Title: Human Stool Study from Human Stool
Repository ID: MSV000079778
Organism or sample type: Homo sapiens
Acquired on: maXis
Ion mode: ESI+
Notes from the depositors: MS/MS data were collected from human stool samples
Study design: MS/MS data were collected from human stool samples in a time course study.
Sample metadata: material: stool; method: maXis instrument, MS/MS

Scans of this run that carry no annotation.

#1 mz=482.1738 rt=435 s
TOP (> 50 %): m/z 482.1766	270.1410	271.1470
HIGH (15–50 %): m/z 392.1427	480.1611	282.1427	201.0821	97.0287	314.1670
MID (4–15 %): m/z 317.1807	393.1442	298.1365	385.1755	268.0931	242.1107	258.1342	378.1285	270.1057	254.1026	258.0986	283.1422	108.0866	420.1776	301.1493	300.1469	386.1996	348.1134	394.1569	119.0883	145.0278	336.1866	358.1220	214.1851	422.1519	465.1609	389.1738

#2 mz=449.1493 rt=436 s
TOP (> 50 %): m/z 337.0229	393.0862
HIGH (15–50 %): m/z 338.0355	135.1149	163.0132	152.0585	395.0911	159.1199	175.0110	271.2070	332.1287	287.1980	394.0869	151.0178	389.2130	400.1515	353.1337	158.0773	83.0513	355.0354	187.0215	339.0307	414.3001	135.0800	165.0911	159.0843	162.9172
MID (4–15 %): m/z 100.1305	146.0974	261.0442	341.2350	175.1151	227.0625	238.0807	340.2763	349.1556

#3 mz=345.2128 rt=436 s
TOP (> 50 %): m/z 285.1967	284.1982	146.0612
HIGH (15–50 %): m/z 345.2154	147.0568	286.1940	219.0780	299.2118	184.0768	172.0418	241.2363	161.0689	220.0795	171.0692	198.0941	282.1759	162.0759	170.0582	173.0727
MID (4–15 %): m/z 151.0911	187.0905	201.0697	253.1134	201.1006	206.0684	248.0591	158.0586	216.0689	228.1090	289.0774	183.0522	309.2143	155.0668	194.0867	329.2004	200.0553

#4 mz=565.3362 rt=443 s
TOP (> 50 %): m/z 291.1703
HIGH (15–50 %): m/z 273.1631	122.0949	247.1760	166.0849	150.0918	275.1753	292.1763	259.1854	565.3429	257.1588	274.1678
MID (4–15 %): m/z 233.1730	440.2544	297.0397	245.1667	251.1208	293.1954	168.1015	149.0893	315.1743	253.1070	105.9121	151.1204	179.0190	309.1830	547.4419	239.0785	441.2630	123.0981	241.1144	199.9512	283.0627	498.2274	108.0842	119.0918

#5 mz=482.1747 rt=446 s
TOP (> 50 %): m/z 482.1754	270.1410
HIGH (15–50 %): m/z 271.1453	464.1688	282.1446	149.0979	177.0544	269.1293	268.1263
MID (4–15 %): m/z 348.1270	189.1220	272.1471	446.1402	316.6651	404.2078	386.1948	233.0862	197.0554	378.1262	97.0164	109.1045	392.1535	411.2936	220.0397	420.1759	240.1122	316.2761	237.1400	465.1647	437.1407	452.2513	364.2159	437.2238	175.1087	365.8185	447.7311

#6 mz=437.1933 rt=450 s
TOP (> 50 %): m/z 437.1963
HIGH (15–50 %): m/z 315.1674	177.0545	303.1198	147.1173	119.0883	143.0525	313.1448	255.1308	420.3488	225.1077	419.2428	251.1712
MID (4–15 %): m/z 255.0705	159.1125	216.1034	353.0961	215.1898	246.9988	110.0679	281.1563	288.0541	292.0759	298.1404	334.3037	243.9189	334.8418	338.1198	181.1236	187.1464	290.2037	331.7066	338.6975	236.0484	246.0095	173.1295

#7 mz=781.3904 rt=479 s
TOP (> 50 %): m/z 413.2642	391.1145	411.2483
HIGH (15–50 %): m/z 392.1184	369.1318	414.2679	412.2525	373.2721	177.0533
MID (4–15 %): m/z 309.2560	437.1887	285.1115	119.0844	344.1113	438.1938	374.2737	391.2811	286.1140	411.1485	371.2564	355.2622	415.2803	219.0653	135.0776	409.1696	178.0627	245.0800	155.0691	277.0729	392.2849	429.2589	415.2026	370.1355	145.0282	338.2538	431.2780

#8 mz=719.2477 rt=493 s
TOP (> 50 %): m/z 177.0545
HIGH (15–50 %): m/z 231.0649	147.0436	145.0290
MID (4–15 %): m/z 178.0566	437.1905	257.0807	259.0944	438.1960	229.0860	351.1209	219.0625	146.0322
LOW (≤ 4 %): m/z 232.0644	255.0987	381.1339	202.0549	285.1128	369.1323	201.0537	149.0617	215.0670	260.0986	313.1199	117.0345	349.1030	150.0605	617.1479	245.0814	302.3099	148.0483	171.0433	335.1280	119.0502	175.0741	203.0705

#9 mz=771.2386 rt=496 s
TOP (> 50 %): m/z 771.2448	177.0547
HIGH (15–50 %): m/z 437.1926	621.1710
MID (4–15 %): m/z 403.1164	525.1537	145.0303	438.1950	199.0390	146.0321	137.0623	117.0340	526.1566	359.2114	285.1129	437.4034	240.7404	170.1603	439.9661	175.0409	577.1707	150.0735	537.3255	634.3108	705.3205	351.1072	531.1566	595.1756	143.1187	133.0623	289.1439	465.1451	630.2023	672.3257	200.0451	361.2255

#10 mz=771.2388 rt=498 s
TOP (> 50 %): m/z 771.2404	177.0541
HIGH (15–50 %): m/z 437.1902	145.0282	621.1706	595.1954
MID (4–15 %): m/z 403.1129	525.1485	438.1887	453.1682	577.1708	373.2247	178.0568	647.1868	272.0810	217.1357	359.2180	611.1752	595.2491	559.1055	579.1594	199.0358	305.1408	152.1088	622.1822	529.5486	337.2205	383.0367	159.0656	231.8066	453.3106	162.0603	405.1307	137.0609	277.1472	146.0327

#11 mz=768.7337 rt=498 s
TOP (> 50 %): m/z 177.0544	437.1892
HIGH (15–50 %): m/z 145.0312	621.1717	622.1680	178.0534	595.2010	611.1581
MID (4–15 %): m/z 443.1146	629.1780	647.1785	416.1161	525.1483	403.1148	438.1929	534.1786	617.3693	272.0778	371.2150	169.1351	280.1733	310.0458	357.2061	316.2507	137.0625	342.1185	719.3740	524.8159	255.1175	631.7853	596.2082	612.1757	423.1482	503.1232	443.0570	553.1808

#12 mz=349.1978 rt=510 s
TOP (> 50 %): m/z 349.1967
HIGH (15–50 %): m/z 332.1982	123.0444
MID (4–15 %): m/z 267.1492	313.1778	177.1669	256.0453	190.9530	106.9802	177.0578	129.0732	165.0880	203.1705	107.0481	223.1103	135.0761	149.0622	180.1186	97.0690	105.0788	169.0936	256.9366	344.1913	244.0613	317.0168	147.0464	185.1336	191.0656	303.8484	308.2806	312.3284	172.0818	96.9065	253.1369	203.0685	247.1637

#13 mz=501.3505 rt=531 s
TOP (> 50 %): m/z 501.3498
HIGH (15–50 %): m/z 499.3342	337.2726	356.1576	245.0779	338.3314	499.2978	206.9280	319.2166	209.9585	137.0634	174.9886	145.0730	323.2581	342.2512	314.2005	272.0944	106.0634
MID (4–15 %): m/z 270.1797	416.1448	369.1673	286.0869	391.2659	479.2655	147.1176	214.1760	477.2615	166.0832	299.1224	326.2300	434.3269	242.9819	273.1709	313.1831	120.9623	209.1988

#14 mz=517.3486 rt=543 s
TOP (> 50 %): m/z 517.3481
HIGH (15–50 %): m/z 184.0749	515.3340	306.1384
MID (4–15 %): m/z 313.1549	185.1339	216.9835	159.0055	136.0692	325.1642	125.0005	255.2098	207.1056	202.9300	335.2561	104.1064	128.1289	194.1085	226.0686	256.0806	324.2258	344.2471	307.0816	498.2221	159.1158	198.9834	223.0987	445.1643	236.9590	237.1549	341.2884	342.1923	419.1345	143.0166	177.0561	499.3408

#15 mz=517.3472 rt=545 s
TOP (> 50 %): m/z 517.3474
MID (4–15 %): m/z 183.1101	515.3462	175.1464	314.2675	358.1599	163.0488	121.1044	499.3399	221.1436	206.9394	170.0283	273.1906	390.2600	334.3215	429.1106	227.0800	231.1115	331.0584	437.3441	78.0442	231.1652	234.1554	299.1637	303.9929	342.8508	365.0468	515.2158	91.0571	133.0648	354.1011	479.2263	149.0576	275.1259	281.2493	313.2608

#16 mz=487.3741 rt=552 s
TOP (> 50 %): m/z 487.3713
MID (4–15 %): m/z 165.0854	175.1488	341.2365	199.0326	336.0569	437.1812	485.3072	181.1177	208.1247	309.1749	255.2159	329.0430	322.1493	107.0913	330.2014	407.2071	186.1369	449.2160	137.0958	219.1395	329.0862	115.0526	238.1015	241.8520	427.9538	289.9728	361.9387	485.2727	108.0871	162.1336	210.0850	309.0644	309.1059	335.1887	179.0717

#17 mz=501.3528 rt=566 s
TOP (> 50 %): m/z 501.3517
MID (4–15 %): m/z 104.1078	499.3743	349.0774	419.1464	350.0768	131.0842	184.0707	149.0929	269.0150	401.1418	443.2484	499.4784	271.0559	264.2722	212.8601	252.2747	483.3395	286.0396
LOW (≤ 4 %): m/z 290.1491	162.1414	237.9606	309.1920	311.0548	462.3331	302.0790	327.1674	328.1100	356.3038	198.9795	301.0887	155.1144	311.1320	355.1116	137.0587	138.0004

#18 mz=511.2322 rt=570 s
TOP (> 50 %): m/z 511.2313
MID (4–15 %): m/z 452.2150	453.2270	184.0716	439.2100	379.1769	127.0735	254.1503	305.0979
LOW (≤ 4 %): m/z 451.2578	125.0982	199.1001	324.6695	61.0211	159.0486	238.9613	440.2167	131.1047	179.1038	334.2414	377.1838	107.0914	151.1152	254.9907	335.8969	89.9452	296.3270	349.1808	393.1707	439.8914	309.6996	341.2736	425.1858	480.2209	135.1225	155.0074

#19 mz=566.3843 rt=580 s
TOP (> 50 %): m/z 165.0900
HIGH (15–50 %): m/z 293.2084	427.3584	387.2083
MID (4–15 %): m/z 253.2150	191.1075	149.1472	325.2106	411.7806	325.2679	329.6635	261.1180	205.1216	137.0609	410.2573	207.2138	378.9704	155.0747	241.9880	294.1184	177.0882	188.0335	318.1836	343.0272	127.0331	168.0923	295.2943	362.8242	384.1929	197.1275	93.0709	109.0980	404.1644	407.1389	493.2118	123.0413

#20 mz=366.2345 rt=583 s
TOP (> 50 %): m/z 223.0959	205.0852
HIGH (15–50 %): m/z 211.0960	193.0863	155.0327	217.0845	151.0379	224.1016	147.0831	177.0531	291.1555	235.0942
MID (4–15 %): m/z 279.1599	195.1003	175.0741	137.0575	135.0798	255.1324	207.0996	149.0592	218.0886	236.1035	253.0851	139.0391	163.0774	109.0282	165.0908	206.0842	190.0688	227.1019	147.1145	261.1458	107.0544	164.0793	173.0621	221.1525

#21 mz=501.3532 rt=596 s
TOP (> 50 %): m/z 501.3557
HIGH (15–50 %): m/z 499.3730	397.2426	499.3490
MID (4–15 %): m/z 173.1344	451.2660	471.3581	415.2541	498.3567	257.1410	362.0980	349.0670	482.2996	241.1572	301.1381	300.1270	227.1036	223.1611	323.1601	375.1573	165.0984	179.0374	263.1942	368.9002	223.1373	161.0019	196.2030	258.1428	263.0749	326.2692	177.0111	337.2786	150.0542	165.1265	419.1489	149.1302

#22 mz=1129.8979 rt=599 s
TOP (> 50 %): m/z 359.2941
HIGH (15–50 %): m/z 360.2975
MID (4–15 %): m/z 341.2838	323.2720	149.1327	195.1378
LOW (≤ 4 %): m/z 223.1672	342.2860	177.1637	169.1215	237.1845	361.2996	209.1524	163.1479	263.2013	249.1839	181.1224	205.1951	245.2261	277.2170	135.1173	191.1779	235.1678

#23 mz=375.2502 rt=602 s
TOP (> 50 %): m/z 375.2494
HIGH (15–50 %): m/z 109.1030	105.0712	122.1018
MID (4–15 %): m/z 147.1181	209.0263	107.0462	119.0882	261.0960	348.2654	176.1553	303.1790	187.1489	271.1149	149.1325	279.2261	355.2691	111.0396	167.1021	191.1454	193.0217	301.0920	129.9873	174.9833	366.1451	123.1120	233.1042	337.2098	133.0722	151.0797	153.0889	159.1133	167.9945	356.2188	181.0564	199.1506

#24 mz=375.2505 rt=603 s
TOP (> 50 %): m/z 375.2484
HIGH (15–50 %): m/z 323.2656	353.1951
MID (4–15 %): m/z 149.1371	147.0454	337.1758	177.1621	201.9517	143.0904	242.9914	134.1033	295.1275	101.0854	135.0972	207.1055	173.1294	189.1667	190.1796	373.2427	70.0127	217.1976	247.9368	119.0874	183.8020	287.1208	165.0756	225.0837	95.0869	235.1665	373.3046	96.0516	166.9786	177.1330	219.1206	147.0912	238.0713

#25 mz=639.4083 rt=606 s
TOP (> 50 %): m/z 639.4064
HIGH (15–50 %): m/z 363.2107
MID (4–15 %): m/z 365.1343	319.2264	345.1958	287.1261	364.2098	357.2107	325.2055	293.1467	341.2050	287.1382	637.4120	203.0717	222.0017	323.1905	114.0911	155.0700	213.0778	431.2959	213.0314	327.2247	207.1969	256.0363	156.0759	335.1949	89.8962	167.1069	113.0995	415.0914	514.8101	523.2148	340.1034	204.9968	250.2110	269.1418

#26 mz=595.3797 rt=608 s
TOP (> 50 %): m/z 595.3784	319.2233	301.1410
HIGH (15–50 %): m/z 320.2230	302.1407
MID (4–15 %): m/z 319.2727	279.2313	280.2334	186.0789	297.2354	297.2301	551.2736	325.2125	313.2168	147.1191	359.2854	539.1522	149.0211	279.1483	109.1049	468.0652	561.3316	552.2698	309.2399	317.2052	293.1992	316.2402	214.1148	164.1725	189.1637	499.3674	101.0653	155.0061	212.9065	353.1889	175.1174

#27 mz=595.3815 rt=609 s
TOP (> 50 %): m/z 319.2224	595.3808
HIGH (15–50 %): m/z 301.1402	320.2278
MID (4–15 %): m/z 293.2146	327.2274	297.2423	302.1411	317.1729	317.2557	229.0733	163.1148	255.1114	291.2201	299.2393	324.1006	159.0757	341.2162	395.7769	494.3078	300.1546	318.2230	469.7397	395.0654
LOW (≤ 4 %): m/z 149.0211	263.1652	285.1328	294.2289	485.0137	164.0147	356.1051	183.1191	211.1757	225.0716	277.8693	553.2824

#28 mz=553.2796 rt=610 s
TOP (> 50 %): m/z 553.2786
HIGH (15–50 %): m/z 551.3544
MID (4–15 %): m/z 509.2529	525.2871	465.2260	481.2529	526.2930
LOW (≤ 4 %): m/z 466.2294	452.2601	510.2597	535.2647	482.2653	431.2301	413.2147	437.2274	551.4643	407.2195	483.2709	452.2169	537.2625	421.2070	527.2891	156.0740	435.2151	451.2596	551.2518	437.1911	453.2695	169.0990	221.1524	231.0662	524.2463	149.0260	176.1078	472.2388	236.1641

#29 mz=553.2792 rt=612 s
TOP (> 50 %): m/z 553.2798
HIGH (15–50 %): m/z 551.3546
MID (4–15 %): m/z 509.2510	525.2836	526.2856	510.2612	535.2604	449.2568
LOW (≤ 4 %): m/z 133.0907	413.2057	480.2417	156.0790	371.2113	319.2272	465.2231	551.2394	301.1429	482.2537	449.2135	466.2404	481.2621	292.1944	463.2546	524.2411	435.2073	451.2198	236.0420	508.2304	143.0950	170.0412	318.2619	469.1281	433.1995	419.2526	199.0917	303.1789

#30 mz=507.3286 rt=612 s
TOP (> 50 %): m/z 507.3268
MID (4–15 %): m/z 142.0610	195.0068	171.0624	142.0247	155.0724	505.3316	149.1303	339.2879	451.2261	433.1925	421.2218	297.0940	124.0843	488.1707
LOW (≤ 4 %): m/z 100.0468	143.9309	493.3332	233.2073	351.1225	355.1904	278.0150	95.0869	287.0108	357.2801	339.3485	489.2269	91.0969	246.1432	263.0845	218.1681	283.0656	310.0461	125.1383	196.0658	302.1570
